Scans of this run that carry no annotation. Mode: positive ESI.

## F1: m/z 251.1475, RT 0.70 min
243.0736:33
234.9344:50
224.1570:84
219.1282:44
198.9292:24
195.1115:1000
194.1279:41
178.1321:77
178.0526:32
167.1168:130
166.1306:36
154.0673:35
132.0802:33
122.0942:38
119.1123:45
110.0666:29
98.0551:104
70.0684:29

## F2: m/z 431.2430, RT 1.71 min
332.1414:77
318.1599:64
301.1632:65
257.1040:58
250.1103:54
244.1455:48
240.0720:48
239.1315:73
237.0987:60
235.0872:65
233.0567:75
229.1574:60
221.1144:69
218.1182:110
217.1171:1000
210.0900:64
203.1452:54
201.0791:50
199.1121:91
197.1008:44
187.1449:133
185.1301:44
182.1587:71
171.1095:64
147.0679:71
142.1290:65
86.0990:54
57.0615:62

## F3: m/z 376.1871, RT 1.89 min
341.1462:65
313.1906:137
312.1922:1000
294.1865:213
267.1338:83
249.1572:63
245.1022:76
241.1556:77
239.1381:773
229.1520:811
220.1464:90
217.1023:133
201.1132:79
183.1453:99
182.0921:148
181.0944:254
166.0739:63
165.0725:74
153.0982:278
151.0856:65
136.0730:141
135.0965:117
133.0637:63
125.0686:139
120.0463:68
108.0697:63
86.0931:67
70.0651:168

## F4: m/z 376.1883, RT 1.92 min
356.0885:77
313.1954:474
312.1900:1000
294.1806:235
266.1478:182
250.1203:73
241.1497:66
240.1368:73
239.1365:735
233.1324:188
229.1524:590
223.1397:137
221.1237:73
218.0925:98
217.1026:231
215.1272:71
211.1352:66
207.1255:88
205.0940:68
181.0958:263
155.0792:117
153.1031:410
136.0758:77
125.0733:165
121.0401:71
91.0534:73
84.0439:66
70.0618:83

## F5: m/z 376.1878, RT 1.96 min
358.1843:152
335.0934:102
313.2092:117
312.1916:1000
294.1862:204
248.1884:93
245.1052:108
239.1373:396
233.1290:233
230.1521:114
229.2827:99
229.1497:440
221.1210:93
204.1274:108
195.1043:105
187.1126:105
183.0737:198
182.0983:108
181.0999:172
155.0821:131
153.1003:408
136.0700:134
135.0942:146
125.0702:318
110.0934:99
86.0930:87
71.0696:152
70.0653:111

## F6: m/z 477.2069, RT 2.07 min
378.1273:451
376.1868:91
367.1060:91
299.0599:89
283.1507:91
281.0652:291
263.0641:191
250.1001:91
249.0847:172
247.1152:177
244.9756:125
237.1195:244
233.1305:155
231.1687:102
231.0694:100
230.1535:177
229.1545:1000
217.1301:161
215.1356:91
214.0506:490
209.0840:91
203.0997:97
188.0326:130
157.0965:213
151.0643:136
150.0495:219
115.0502:136
70.0631:100

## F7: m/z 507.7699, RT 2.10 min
474.2127:414
419.1992:146
391.7234:123
364.1808:155
363.1898:262
349.1225:113
347.1482:152
346.1630:175
345.1673:149
337.1900:126
328.6786:275
328.1803:133
323.1830:113
315.1640:113
314.1730:508
266.1279:233
263.1550:139
249.0931:155
244.1309:175
240.0680:123
217.1162:1000
215.1008:165
211.1362:139
207.0888:113
183.1407:133
182.0137:123
155.0931:113
147.0755:129

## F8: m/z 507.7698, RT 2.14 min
491.2355:185
475.2091:127
474.2068:290
448.2568:110
363.1748:350
346.1487:221
345.1660:190
329.1929:117
328.1735:125
315.1762:131
314.1701:569
300.1522:188
295.1486:158
266.1234:554
246.1204:190
235.1172:112
226.1233:104
218.1218:137
217.1173:1000
216.1193:102
209.0927:244
208.1038:119
191.0811:135
155.0925:254
148.0666:92
116.0712:115
110.0704:115
70.0631:185

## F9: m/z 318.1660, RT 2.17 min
310.1507:77
301.1742:208
300.1679:1000
282.1581:62
263.1383:63
255.1127:144
244.1636:299
228.1234:119
227.1199:468
226.1561:110
217.1345:97
216.1193:63
209.1309:62
203.1195:115
199.1086:82
186.1021:64
184.0734:68
181.1017:61
153.1015:68
147.1154:115
135.0933:61
130.0698:128
125.0740:103
120.0807:135
103.0537:78
102.0927:191
84.0786:109
70.0647:267

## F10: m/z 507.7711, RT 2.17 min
491.2313:134
476.2558:76
474.2102:276
473.2247:200
447.2176:76
446.2126:126
363.1749:272
347.1606:99
346.1536:241
345.1663:196
328.6861:107
328.1755:102
327.1603:83
315.1751:113
314.1689:829
300.1451:103
267.1355:98
266.1269:507
237.1137:103
235.1220:103
217.1164:1000
213.1300:93
209.0890:76
195.1138:99
191.0831:140
155.0933:86
110.0702:118
70.0646:115

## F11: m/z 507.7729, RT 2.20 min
491.2375:154
475.2154:99
474.2075:355
473.2211:195
446.2137:91
363.1758:407
346.1526:268
345.1695:156
328.1677:164
327.1526:97
315.1751:113
314.1700:786
300.1419:168
286.1367:99
266.1243:424
249.0990:109
237.1196:103
235.1175:132
218.1252:119
217.1182:1000
209.0927:112
208.1049:130
191.0841:173
181.0963:90
180.1176:85
155.0941:148
110.0707:201
70.0653:120

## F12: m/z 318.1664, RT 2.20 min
301.1666:249
300.1673:1000
283.1384:53
272.1309:59
255.1096:154
254.1194:70
245.1328:119
244.1652:498
243.1033:68
229.1281:98
228.1173:93
227.1194:664
217.1295:252
203.1137:105
186.0850:92
181.0963:170
167.0848:55
165.0686:52
158.0624:141
153.1037:308
148.1052:92
147.1105:130
129.1010:108
125.0708:202
120.0779:64
102.0888:141
84.0793:147
70.0633:129

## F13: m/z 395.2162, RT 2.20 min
393.2121:1000
345.1621:172
339.2035:108
334.1872:98
328.1451:251
322.1750:115
314.1689:297
300.1429:113
266.1227:764
249.0970:455
248.1179:231
238.1269:115
235.1158:133
233.1010:113
231.0812:98
229.1557:192
226.1506:123
221.1051:268
218.1227:91
217.1194:396
213.1216:106
208.1086:147
207.1344:140
197.1304:106
176.0789:265
155.0933:511
110.0706:764
70.0689:93

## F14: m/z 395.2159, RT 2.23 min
363.1851:262
346.1477:90
345.1574:146
339.2009:144
328.1375:113
315.1657:96
302.1515:189
300.1420:113
276.1642:161
273.1577:99
267.1161:189
266.1231:820
249.1012:341
244.1213:99
227.1126:110
217.1167:442
211.1382:115
207.1251:93
176.0761:107
167.0365:113
157.0882:107
156.1071:87
155.0937:425
139.0481:110
116.0710:99
110.0713:1000
100.0348:115
70.0647:158

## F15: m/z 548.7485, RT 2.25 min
432.2090:76
420.1553:106
408.2819:87
407.2650:72
406.2109:70
387.2068:70
369.1328:85
358.1476:79
338.6729:76
305.0970:72
297.0895:83
286.1642:98
245.1810:72
244.1272:1000
241.0871:89
229.1519:110
227.1085:153
215.1412:81
214.0530:79
213.0871:98
211.1456:397
183.1464:161
173.1367:70
167.0847:72
157.0962:89
156.0275:74
147.0756:127
70.0630:72

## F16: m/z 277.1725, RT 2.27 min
264.2028:113
244.1305:170
227.1019:276
213.1495:47
212.1474:72
211.1416:680
198.1340:65
197.1274:147
194.1138:62
184.1631:75
183.1480:1000
180.1167:46
169.1306:476
165.1378:116
158.0164:50
151.1216:69
148.0814:81
147.0755:216
137.0691:141
134.0949:46
130.0500:259
101.0703:73
98.0601:137
87.0953:53
86.0967:336
84.0450:195
71.0588:51
70.0649:482

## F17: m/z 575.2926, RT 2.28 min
558.2887:108
530.2983:143
447.2555:110
429.2164:251
428.2124:1000
350.1969:300
344.1756:97
343.0980:97
341.1849:127
331.1639:595
304.1992:110
251.1335:95
246.1290:129
245.1280:354
244.1282:264
235.1030:99
234.1091:217
229.1215:120
226.1201:546
218.1361:165
217.1337:800
216.1010:127
211.1442:105
199.0692:116
198.1161:127
121.0750:108
120.0773:101
70.0642:154

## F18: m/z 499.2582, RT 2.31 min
497.2427:137
475.2094:219
474.2076:1000
456.2110:115
446.2184:292
413.2207:167
364.1780:204
363.1825:465
347.1530:146
346.1517:453
328.1386:155
315.1660:207
314.1735:884
302.1625:216
266.1259:313
264.1214:122
218.1182:146
217.1168:857
209.0915:243
208.1076:122
199.1113:115
191.0827:210
183.1525:176
181.0901:146
155.0920:119
110.0733:158
86.0989:146
70.0651:125

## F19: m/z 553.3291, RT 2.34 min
468.3112:34
440.2499:66
344.1876:47
343.1936:69
329.1807:41
326.1983:33
325.1808:96
314.1599:33
311.1325:38
310.2081:56
309.1541:36
245.1266:196
244.1297:1000
231.1252:35
230.1122:569
229.1527:258
227.1025:81
213.0931:78
212.1074:89
211.1435:262
197.1276:50
184.1443:34
183.1497:301
167.0768:40
147.0787:80
133.0582:59
86.0957:51
70.0628:100

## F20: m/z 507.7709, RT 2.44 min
491.2271:188
474.2112:379
473.2278:152
446.2111:136
364.1833:192
363.1724:427
346.1482:221
345.1718:229
328.1591:233
315.1760:168
314.1725:571
310.1729:142
300.1393:144
296.1596:134
266.1207:373
255.1213:164
254.1281:275
246.1230:259
237.1221:192
235.1174:296
223.1134:134
218.1187:186
217.1163:1000
208.1035:125
191.0822:158
181.0984:281
155.0927:253
110.0733:217

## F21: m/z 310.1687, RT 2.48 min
300.1659:126
283.0971:31
245.1635:104
244.1662:1000
228.1165:27
227.1392:74
226.1524:165
219.1137:29
218.1314:41
217.1344:631
203.1180:26
199.1374:27
184.0735:35
169.0766:27
151.0913:29
147.1116:306
135.0786:27
130.0866:79
129.1012:218
121.0815:75
120.0807:218
104.0532:228
100.0797:27
95.0559:27
86.1049:33
84.0785:150
70.0646:209
69.0690:28

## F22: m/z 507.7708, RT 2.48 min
474.2082:482
346.1528:294
345.1668:353
328.6867:305
327.1519:151
314.1758:431
310.1812:156
300.1531:286
282.1561:167
272.1374:167
266.1299:127
246.1184:172
237.1133:291
235.1140:162
227.1259:167
222.1297:111
218.1254:189
217.1186:1000
213.1256:167
208.1066:146
199.0972:121
195.1045:181
192.0803:216
191.0848:213
181.0996:240
166.0626:154
110.0682:162
70.0631:194

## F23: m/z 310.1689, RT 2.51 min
301.1929:42
300.1696:186
245.1645:225
244.1646:1000
228.1467:38
227.1483:52
226.1536:295
217.1321:710
209.1297:90
203.1180:33
202.1744:42
199.1226:34
195.0731:37
158.0488:34
149.1234:37
148.1081:78
147.1126:607
130.0853:228
129.1013:126
125.0774:37
120.0801:441
104.0499:223
103.0488:90
102.1048:37
99.0938:31
84.0801:179
71.0669:34
70.0640:255

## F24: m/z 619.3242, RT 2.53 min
619.3288:142
575.3217:48
502.7450:41
391.2323:101
377.1761:47
376.1699:294
358.1612:48
344.1858:41
341.1844:47
287.1441:41
266.1248:49
246.1653:42
245.1582:120
244.1669:1000
231.1010:42
230.1083:73
229.0993:151
217.1346:80
211.1446:45
209.1303:43
201.1007:156
181.0978:43
173.1262:43
147.1128:83
129.1038:69
120.0836:44
104.0511:55
70.0643:108

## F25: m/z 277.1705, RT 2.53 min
266.1534:114
263.1385:211
251.1699:118
239.1455:190
236.1379:159
229.1499:433
228.1262:104
220.1446:284
213.1034:225
212.1028:748
211.1353:253
202.0928:128
195.0750:550
185.1128:100
184.1383:228
183.1520:343
181.1364:125
179.0749:170
168.0753:90
167.0812:886
153.1432:86
153.0643:180
139.0833:86
125.0732:197
87.0538:180
86.0936:1000
70.0684:574
69.0690:125

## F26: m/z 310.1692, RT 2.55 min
301.1701:47
300.1729:238
255.1067:44
245.1314:230
244.1649:1000
228.1476:30
227.1409:196
226.1530:261
218.1384:68
217.1328:851
209.1337:32
201.1081:68
181.0982:91
180.1169:36
166.0732:34
153.1025:129
147.1108:516
130.0861:228
129.1096:72
125.0683:44
120.0808:466
106.0516:43
104.0527:197
98.0622:36
96.0403:32
87.0241:59
84.0795:106
70.0631:236

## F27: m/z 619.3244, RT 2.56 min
619.3278:308
488.2935:163
470.7560:69
470.2583:119
392.2462:67
392.1399:64
391.2322:282
377.1746:148
376.1667:550
360.2000:113
358.1583:163
337.2205:103
259.0735:82
246.1286:101
244.1627:1000
243.1235:96
230.1039:82
229.0981:124
227.1129:72
226.1589:85
218.1429:72
217.1314:405
201.1047:289
197.0904:67
147.1117:124
120.0784:78
116.0712:142
70.0631:88

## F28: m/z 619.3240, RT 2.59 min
619.3268:130
489.2730:67
488.2836:111
470.2669:80
459.3611:71
441.4915:64
391.2314:159
381.6588:69
376.1666:251
358.1633:90
279.8676:69
269.1444:66
263.1416:97
246.1543:66
245.1370:95
244.1635:1000
235.1007:62
227.1068:81
226.1463:123
217.1330:237
209.1248:69
201.1061:151
183.1488:83
181.0935:107
147.1056:74
129.1040:78
120.0822:99
104.0526:130

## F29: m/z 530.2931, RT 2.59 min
491.2209:67
483.2013:58
443.2343:69
384.2357:61
383.2281:157
367.1917:63
340.1533:71
322.1472:73
315.1462:69
302.1503:106
286.1805:127
274.1565:92
245.1279:100
230.1601:69
229.1549:1000
227.1260:90
223.1474:61
220.1770:61
193.1241:58
187.1040:61
183.1494:77
183.0114:65
157.1285:61
155.0794:301
127.0847:127
122.9975:90
86.0931:61
70.0631:111

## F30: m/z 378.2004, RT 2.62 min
355.1513:219
338.0407:142
326.1950:146
316.1518:215
309.1475:397
300.1217:162
288.1605:185
282.1135:321
264.1385:166
263.1407:222
230.1485:182
229.1543:1000
212.1025:738
211.1414:146
203.0698:364
201.1185:199
196.0550:172
195.0750:156
188.1043:162
185.0642:156
184.1068:603
183.1466:189
176.0767:159
175.0678:295
167.0810:884
157.0622:715
86.0956:318
70.0650:781

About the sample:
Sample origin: Pseudomonas aeruginosa
Instrument: microTOF LC
Extract: ethyl acetate/methanol
Genotype: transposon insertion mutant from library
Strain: PA14
Title: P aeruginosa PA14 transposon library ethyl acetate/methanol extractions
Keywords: proteomics
